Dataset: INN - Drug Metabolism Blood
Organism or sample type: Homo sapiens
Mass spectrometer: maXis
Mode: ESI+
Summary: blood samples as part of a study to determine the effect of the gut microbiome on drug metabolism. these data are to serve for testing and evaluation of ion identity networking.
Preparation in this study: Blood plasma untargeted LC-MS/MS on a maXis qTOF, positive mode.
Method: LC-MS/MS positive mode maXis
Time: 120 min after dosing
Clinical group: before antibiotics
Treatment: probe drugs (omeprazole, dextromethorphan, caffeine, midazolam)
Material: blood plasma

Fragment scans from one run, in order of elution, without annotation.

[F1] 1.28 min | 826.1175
Mass RA
188.068 166
203.053 50
315.952 52
519.552 52
540.821 72
610.073 37
616.955 52
622.026 1000
622.978 50
623.038 159
644.018 67
645.014 37
654.882 49
657.790 62
687.129 39
696.343 55
705.007 50
716.319 57

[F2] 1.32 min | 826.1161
Mass RA
188.069 205
189.075 73
205.098 548
206.102 93
273.281 73
349.055 59
545.054 60
558.027 62
615.113 49
621.888 48
622.025 1000
622.850 53
623.024 260
624.067 93
644.017 46
704.932 55
711.230 46
794.016 51

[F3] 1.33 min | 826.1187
Mass RA
188.072 444
205.099 268
206.106 83
249.063 149
413.966 49
540.016 62
614.469 67
621.905 62
622.029 1000
623.029 243
627.014 70
644.016 100
682.969 59
710.223 78
741.173 57
775.948 62
776.443 51
785.487 51

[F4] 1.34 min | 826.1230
Mass RA
146.060 41
165.142 46
188.071 80
189.076 74
205.096 467
205.143 54
227.084 41
414.988 63
477.983 65
504.932 46
513.032 43
537.031 89
622.029 1000
623.032 157
624.028 43
663.930 53
738.863 42
761.090 51

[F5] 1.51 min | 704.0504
Mass RA
175.033 126
226.931 100
321.020 46
418.007 38
448.855 38
458.729 49
464.834 46
492.839 84
520.881 53
573.974 46
582.049 75
643.903 46
644.010 1000
644.727 49
645.012 255
652.948 33
667.037 31

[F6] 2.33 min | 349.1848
Mass RA
87.055 70
113.063 70
171.021 72
194.124 68
211.131 43
215.100 35
260.988 54
261.927 64
264.966 72
284.914 89
300.913 60
349.182 1000

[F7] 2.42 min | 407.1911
Mass RA
86.058 53
86.095 128
158.090 47
192.113 52
197.108 40
201.144 65
235.039 45
238.931 55
288.204 55
299.107 76
327.188 42
337.891 66
339.933 52
349.002 52
349.185 107
364.942 49
378.164 52
407.191 1000

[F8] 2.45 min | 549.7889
Mass RA
110.073 323
111.074 35
138.068 71
146.059 35
159.090 86
165.081 42
175.119 98
279.129 54
296.150 193
324.151 183
325.147 71
357.142 43
441.042 34
462.811 35
537.537 45
541.288 40
542.287 37
549.788 1000

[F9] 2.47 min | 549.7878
Mass RA
110.072 153
138.064 69
175.096 45
252.128 37
262.890 45
296.153 89
324.144 196
339.133 37
361.937 37
375.155 56
436.125 37
453.189 45
481.994 38
488.348 38
528.233 41
540.778 85
541.287 62
549.790 1000

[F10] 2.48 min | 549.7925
Mass RA
110.073 82
280.905 115
296.149 148
297.158 160
357.097 91
390.968 106
396.836 112
412.375 151
432.977 82
435.173 115
459.243 124
470.961 112
510.254 85
526.790 91
529.322 121
537.770 109
547.106 139
549.785 1000

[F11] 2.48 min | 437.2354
Mass RA
150.066 47
176.115 47
202.135 69
220.109 92
235.154 60
263.151 79
263.216 92
269.148 112
279.146 89
327.677 60
345.013 47
355.941 45
391.927 109
394.245 42
395.243 52
395.286 69
399.133 69
437.237 1000

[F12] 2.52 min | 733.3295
Mass RA
175.075 153
187.074 149
226.956 161
242.072 137
308.959 192
389.141 192
400.153 141
424.074 231
445.258 220
543.176 141
586.994 149
595.139 141
613.805 145
645.326 227
647.335 177
657.505 137
707.186 192
733.329 1000

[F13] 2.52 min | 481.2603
Mass RA
241.118 130
249.955 89
296.918 61
338.914 53
358.869 61
363.854 80
379.176 55
386.143 69
391.843 102
393.058 80
406.862 55
437.912 83
481.263 1000

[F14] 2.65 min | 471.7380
Mass RA
86.097 1000
90.052 61
110.070 137
132.101 474
142.942 73
288.109 58
297.139 61
306.131 132
307.134 89
321.184 65
324.145 145
325.146 69
332.225 73
350.143 62
397.182 72
406.208 92
433.033 61
453.195 103

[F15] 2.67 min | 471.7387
Mass RA
86.096 1000
87.100 58
88.099 42
132.103 572
164.084 41
245.184 161
278.138 46
296.153 74
324.105 57
324.148 116
332.221 40
341.146 52
349.167 53
373.011 45
397.186 103
397.687 90
424.992 44
435.178 54

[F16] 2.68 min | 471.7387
Mass RA
86.095 1000
87.100 79
132.103 526
173.130 197
245.187 287
246.108 82
296.154 134
301.721 118
325.150 79
336.161 92
349.126 84
350.144 189
392.184 95
393.007 103
397.691 192
417.319 82
423.724 100
429.183 92

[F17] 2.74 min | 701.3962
Mass RA
128.109 130
291.868 113
325.684 113
352.890 82
358.822 89
362.259 120
533.833 144
537.847 171
550.899 82
560.037 82
567.756 103
605.027 120
644.013 1000
645.012 99
645.104 168
646.013 182
683.729 79
699.068 103

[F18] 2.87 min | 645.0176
Mass RA
203.069 500
308.186 483
359.029 567
387.075 450
439.092 433
439.467 633
450.232 433
514.936 1000
515.045 483
527.255 483
544.896 517
561.906 700
565.884 466
613.180 533
623.998 383
643.049 600
643.351 600
645.009 800

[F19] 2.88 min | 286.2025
Mass RA
85.027 212
106.067 53
125.096 31
126.054 48
128.873 30
132.964 37
194.933 70
227.128 109
231.053 30
243.100 28
263.946 36
266.061 48
266.101 37
283.091 57
286.206 1000

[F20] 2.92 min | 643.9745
Mass RA
123.079 418
227.146 448
284.888 507
286.193 403
344.849 448
347.917 523
370.872 358
374.102 553
376.896 507
412.301 1000
415.827 627
433.163 507
446.827 448
517.868 343
529.015 343
541.090 403
564.837 433
610.311 627

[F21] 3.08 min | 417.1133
Mass RA
200.044 31
205.003 34
212.130 34
214.016 28
228.035 527
229.039 123
246.045 1000
246.953 27
247.053 32
254.034 36
264.055 516
265.060 31
269.055 37
276.091 30
299.135 51
315.325 28
332.120 33
417.114 697

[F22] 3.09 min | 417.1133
Mass RA
183.094 34
186.033 21
214.015 26
220.031 29
223.090 20
228.034 823
228.213 23
229.041 135
246.043 1000
246.142 27
247.047 122
248.047 48
257.112 42
264.057 603
265.062 122
393.135 29
417.111 696

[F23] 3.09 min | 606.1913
Mass RA
228.034 437
229.039 29
246.045 422
247.050 46
264.055 132
265.057 25
417.113 1000
418.117 281
419.117 65

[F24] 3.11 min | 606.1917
Mass RA
228.011 28
228.035 206
245.114 27
246.045 206
247.055 40
264.054 65
417.114 1000
417.179 23
418.118 232
419.116 29
421.109 31
454.656 21
546.151 21

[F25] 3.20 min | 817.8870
Mass RA
102.053 199
120.081 1000
129.103 415
130.064 237
136.076 278
155.083 431
157.095 191
209.130 202
226.157 318
237.135 189
245.131 234
256.130 315
373.207 302
495.658 191
733.382 272
763.935 270
764.493 210
804.849 189

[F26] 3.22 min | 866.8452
Mass RA
84.044 167
120.080 320
127.084 182
129.103 431
130.064 324
136.076 189
159.093 1000
217.134 171
226.159 209
233.131 173
373.206 307
374.211 187
687.368 196
787.444 242
801.360 247
845.438 173
855.451 187
862.705 173

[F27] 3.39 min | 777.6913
Mass RA
107.053 160
120.082 208
132.992 124
159.091 109
350.982 130
382.850 130
533.281 112
541.770 157
562.964 127
604.784 133
628.885 130
633.773 139
649.341 109
683.197 109
731.692 1000
732.685 387
765.071 118
777.694 761

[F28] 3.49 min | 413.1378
Mass RA
95.084 78
131.083 57
142.939 1000
143.107 74
149.130 59
160.951 53
225.076 57
227.150 44
229.165 44
241.086 53
243.217 59
260.179 43
294.824 46
317.206 57
352.173 78
353.956 106
389.371 44
411.214 57

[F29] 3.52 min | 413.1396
Mass RA
126.023 58
142.939 1000
144.934 62
200.992 52
213.164 66
229.194 60
241.198 56
241.252 58
266.174 58
296.852 75
333.315 62
352.186 77
356.180 97
363.190 52
367.300 54
380.076 62
411.315 81
413.143 172

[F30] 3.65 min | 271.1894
Mass RA
97.102 27
136.921 24
137.057 21
144.987 13
175.120 21
195.141 20
201.073 21
201.993 22
206.902 15
207.045 31
208.003 23
237.103 17
255.135 17
255.155 23
255.207 54
255.302 15
271.191 1000
